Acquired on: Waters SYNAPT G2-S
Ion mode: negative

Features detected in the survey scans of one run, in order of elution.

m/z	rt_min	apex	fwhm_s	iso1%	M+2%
204.981	9.62	4.8e2	51	-	-
457.315	9.62	4.4e2	5	-	-
297.242	9.63	6.9e2	6	-	-
354.173	9.65	4.4e2	14	-	-
483.271	9.65	4.4e2	4	-	-
433.330	9.67	1.0e3	5	-	-
153.019	9.67	4.9e2	14	-	-
339.147	9.69	8.7e2	6	-	-
241.217	9.69	7.4e2	8	-	-
457.312	9.70	8.4e2	5	-	-
121.029	9.70	5.8e2	54	-	-
180.973	9.70	4.8e2	9	-	-
369.168	9.73	8.1e2	14	-	-
367.156	9.75	6.1e3	8	35	5
657.335	9.75	2.6e3	9	38	-
267.232	9.75	7.7e2	9	-	-
435.204	9.75	4.7e2	18	-	-
541.023	9.75	4.3e2	23	-	-
385.161	9.77	6.8e2	13	-	-
402.151	9.78	5.5e2	8	-	-
255.231	9.80	5.5e2	10	-	-
384.190	9.85	1.1e3	12	-	-
432.187	9.85	4.4e2	9	-	-
431.189	9.87	1.6e3	8	24	-
485.344	9.89	8.5e2	5	-	-
118.925	9.89	6.0e2	41	-	-
129.976	9.89	4.3e2	9	-	-
383.187	9.91	3.2e3	21	-	-
353.162	9.97	6.1e3	4	18	-
383.151	9.97	2.8e3	4	39	17
299.258	9.97	8.7e2	5	-	-
437.218	9.98	6.1e2	15	37	-
491.356	9.98	4.8e2	8	-	-
433.232	10.00	4.8e2	26	-	-
379.177	10.02	6.3e3	4	20	-
134.895	10.02	4.8e3	7	-	-
349.235	10.02	4.1e3	4	-	-
409.167	10.02	2.5e3	3	42	-
384.177	10.02	1.7e3	3	-	-
136.892	10.02	1.6e3	63	-	-
